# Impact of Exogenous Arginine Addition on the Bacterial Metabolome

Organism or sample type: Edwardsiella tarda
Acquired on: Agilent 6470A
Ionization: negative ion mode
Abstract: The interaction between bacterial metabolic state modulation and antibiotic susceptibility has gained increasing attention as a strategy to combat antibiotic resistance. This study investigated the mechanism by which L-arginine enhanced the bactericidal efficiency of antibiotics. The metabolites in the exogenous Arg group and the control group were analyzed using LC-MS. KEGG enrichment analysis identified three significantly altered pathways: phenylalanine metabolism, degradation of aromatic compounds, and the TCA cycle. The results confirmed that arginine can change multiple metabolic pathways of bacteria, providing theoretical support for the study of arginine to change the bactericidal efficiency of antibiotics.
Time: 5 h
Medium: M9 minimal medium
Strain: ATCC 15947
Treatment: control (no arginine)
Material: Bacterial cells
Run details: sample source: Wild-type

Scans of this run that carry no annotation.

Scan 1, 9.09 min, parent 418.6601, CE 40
strong (>30%): 53.556 58.047 62.111 62.217 77.447 78.204 142.654 149.742 165.099 239.354 303.451

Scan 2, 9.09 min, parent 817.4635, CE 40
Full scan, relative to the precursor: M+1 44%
strong (>30%): 227.201 253.217 395.220 421.236
medium (5-30%): 78.958 110.984 167.011
weak (<5%): 185.021 254.220 697.071

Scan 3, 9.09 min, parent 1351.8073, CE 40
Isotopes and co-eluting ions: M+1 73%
strong (>30%): 267.233 464.277
medium (5-30%): 253.217 421.236
weak (<5%): 268.237

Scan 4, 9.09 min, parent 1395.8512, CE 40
strong (>30%): 267.233 464.277
medium (5-30%): 253.217 268.236 421.234 465.279 908.504 951.546
weak (<5%): 218.858

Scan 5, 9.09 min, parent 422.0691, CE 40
strong (>30%): 253.217 254.221
weak (<5%): 78.958 110.984 185.021

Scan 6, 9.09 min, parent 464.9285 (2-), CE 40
strong (>30%): 267.233
medium (5-30%): 268.236

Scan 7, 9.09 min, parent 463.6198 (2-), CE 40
strong (>30%): 267.233

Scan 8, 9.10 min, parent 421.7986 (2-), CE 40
strong (>30%): 253.217
medium (5-30%): 254.220

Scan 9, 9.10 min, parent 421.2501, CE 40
strong (>30%): 253.218
weak (<5%): 254.221

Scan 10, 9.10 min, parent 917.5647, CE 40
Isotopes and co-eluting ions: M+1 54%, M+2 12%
strong (>30%): 255.233 267.233 452.278 464.278
medium (5-30%): 78.958 218.049
weak (<5%): 140.011 214.048 256.236 268.236 465.279

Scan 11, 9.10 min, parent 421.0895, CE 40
strong (>30%): 253.217

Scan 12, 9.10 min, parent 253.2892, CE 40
strong (>30%): 253.218
weak (<5%): 253.155 253.167 253.282 253.297

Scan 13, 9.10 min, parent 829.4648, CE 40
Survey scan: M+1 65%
strong (>30%): 78.958 152.995 407.220
medium (5-30%): 218.228 253.217 421.234
weak (<5%): 96.968

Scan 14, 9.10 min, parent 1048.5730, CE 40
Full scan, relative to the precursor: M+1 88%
strong (>30%): 267.233 626.331
medium (5-30%): 78.958 140.011 152.995 196.037 268.236 464.277 627.335
weak (<5%): 797.672 911.426

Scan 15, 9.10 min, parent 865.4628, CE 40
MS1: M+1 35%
strong (>30%): 253.217 421.236
medium (5-30%): 865.462
weak (<5%): 78.958 110.984

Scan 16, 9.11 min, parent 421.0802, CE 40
strong (>30%): 253.217

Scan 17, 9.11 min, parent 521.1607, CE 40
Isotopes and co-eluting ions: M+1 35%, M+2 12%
strong (>30%): 78.958 178.883 193.907 196.894 256.236 521.161
medium (5-30%): 99.925 110.984 112.984 115.919 116.927 152.995 167.010 179.891 180.899 194.915 210.910 248.960 253.217 255.233 266.937 267.233 268.237 453.282 464.276
weak (<5%): 57.906 71.012 163.896 164.903 164.994 218.120 218.156 248.926 249.933 267.943 503.149

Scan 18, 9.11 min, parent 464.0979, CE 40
strong (>30%): 267.233
weak (<5%): 78.958

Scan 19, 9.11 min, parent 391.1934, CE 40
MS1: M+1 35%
strong (>30%): 174.031 391.195
medium (5-30%): 158.036 173.023
weak (<5%): 161.023 219.133 221.998

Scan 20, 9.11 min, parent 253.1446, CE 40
strong (>30%): 253.217
weak (<5%): 253.135 253.268 253.281

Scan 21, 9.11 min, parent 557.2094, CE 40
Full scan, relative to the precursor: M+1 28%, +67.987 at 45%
strong (>30%): 253.217 421.236
medium (5-30%): 78.958 217.936 489.222
weak (<5%): 110.984 152.995 167.010 217.971 218.856 218.878 253.186

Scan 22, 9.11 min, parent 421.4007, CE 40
strong (>30%): 253.217
medium (5-30%): 254.221

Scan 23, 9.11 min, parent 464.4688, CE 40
strong (>30%): 267.233
medium (5-30%): 268.236
weak (<5%): 78.958

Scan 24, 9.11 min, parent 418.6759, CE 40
strong (>30%): 218.750
medium (5-30%): 129.112 232.855 251.202 338.060

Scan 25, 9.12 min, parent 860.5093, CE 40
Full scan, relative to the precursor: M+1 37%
strong (>30%): 78.958 152.995 255.233 267.233 407.220 464.278
medium (5-30%): 221.203 221.224 227.201 253.217 395.221 452.276 520.266
weak (<5%): 150.979 151.817 221.176 452.217 534.902

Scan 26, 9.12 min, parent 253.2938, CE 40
strong (>30%): 253.217
weak (<5%): 253.137 253.268 253.280

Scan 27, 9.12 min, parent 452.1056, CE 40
strong (>30%): 255.233
weak (<5%): 78.958

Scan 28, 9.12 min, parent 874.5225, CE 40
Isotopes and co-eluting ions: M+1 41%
strong (>30%): 253.217 255.233 452.278
medium (5-30%): 78.958 421.236
weak (<5%): 256.236

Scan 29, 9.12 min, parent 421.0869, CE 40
strong (>30%): 253.217

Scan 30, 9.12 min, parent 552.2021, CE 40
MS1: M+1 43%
strong (>30%): 78.958 152.995 196.894 255.233 552.205
medium (5-30%): 96.968 99.924 100.932 114.948 115.920 116.927 141.959 178.884 179.891 180.900 205.930 217.961 217.997 235.919 267.233 268.236 277.952 409.236 475.155 492.160 516.184 534.194
weak (<5%): 140.010 150.979 181.907 205.907 223.940 236.925
